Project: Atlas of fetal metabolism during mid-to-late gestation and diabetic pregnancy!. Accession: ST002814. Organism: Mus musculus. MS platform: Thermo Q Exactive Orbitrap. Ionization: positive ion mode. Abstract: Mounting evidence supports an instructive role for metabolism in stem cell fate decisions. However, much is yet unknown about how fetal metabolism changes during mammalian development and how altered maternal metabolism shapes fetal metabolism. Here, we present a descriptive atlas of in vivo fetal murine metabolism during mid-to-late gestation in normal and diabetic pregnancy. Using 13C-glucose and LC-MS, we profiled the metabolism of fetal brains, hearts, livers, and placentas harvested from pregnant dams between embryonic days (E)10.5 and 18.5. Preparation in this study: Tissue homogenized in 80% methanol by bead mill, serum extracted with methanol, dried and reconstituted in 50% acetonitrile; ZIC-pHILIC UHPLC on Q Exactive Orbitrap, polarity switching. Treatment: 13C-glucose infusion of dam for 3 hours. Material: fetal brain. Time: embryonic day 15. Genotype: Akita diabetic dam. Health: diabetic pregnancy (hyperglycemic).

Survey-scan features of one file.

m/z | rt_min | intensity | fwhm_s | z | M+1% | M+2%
90.0458 | 7.31 | 1.3e5 | 30 | - | - | -
90.0324 | 7.36 | 9.6e4 | 21 | - | - | -
249.1545 | 7.41 | 1.8e5 | 30 | - | - | -
73.7897 | 7.41 | 1.1e5 | 12 | - | - | -
115.0498 | 7.41 | 8.2e4 | 30 | - | - | -
123.0552 | 7.51 | 2.4e5 | 21 | - | - | -
132.0099 | 7.51 | 2.3e5 | 21 | - | - | -
91.2858 | 7.51 | 1.3e5 | 33 | - | - | -
101.0710 | 7.56 | 1.8e5 | 24 | - | - | -
295.1508 | 7.56 | 1.5e5 | 12 | - | - | -
367.1481 | 7.56 | 1.3e5 | 12 | - | - | -
294.1475 | 7.56 | 1.3e5 | 12 | - | - | -
194.1169 | 7.56 | 9.1e4 | 21 | - | - | -
433.1037 | 7.61 | 2.2e5 | 15 | - | - | -
358.1625 | 7.61 | 1.9e5 | 15 | - | - | -
189.1224 | 7.61 | 1.0e5 | 12 | - | - | -
349.1155 | 7.61 | 7.9e4 | 17 | - | - | -
279.1574 | 7.61 | 6.8e4 | 15 | - | - | -
330.0713 | 7.66 | 2.2e5 | 15 | - | - | -
160.1075 | 7.66 | 2.0e5 | 15 | - | - | -
308.0299 | 7.66 | 9.1e4 | 15 | - | - | -
266.1221 | 7.71 | 2.3e5 | 17 | - | - | -
595.1564 | 7.71 | 1.3e5 | 14 | - | - | -
270.0628 | 7.71 | 1.1e5 | 21 | - | - | -
519.1763 | 7.71 | 8.1e4 | 15 | - | - | -
296.0891 | 7.71 | 6.3e4 | 17 | - | - | -
314.1455 | 7.71 | 5.2e4 | 12 | - | - | -
79.0216 | 7.76 | 1.6e5 | 313 | - | - | -
523.1445 | 7.76 | 1.1e5 | 14 | - | - | -
437.1327 | 7.76 | 9.6e4 | 14 | - | - | -
184.0286 | 7.81 | 2.0e5 | 18 | - | - | -
293.0901 | 7.81 | 1.7e5 | 20 | - | - | -
198.0518 | 7.81 | 1.5e5 | 30 | - | - | -
435.1258 | 7.81 | 1.3e5 | 17 | - | - | -
104.0567 | 7.81 | 1.3e5 | 23 | - | - | -
361.1811 | 7.81 | 1.1e5 | 23 | - | - | -
105.0457 | 7.81 | 8.0e4 | 18 | - | - | -
318.1671 | 7.81 | 7.4e4 | 30 | - | - | -
477.1589 | 7.85 | 1.7e5 | 18 | - | - | -
148.0119 | 7.85 | 1.7e5 | 15 | - | - | -
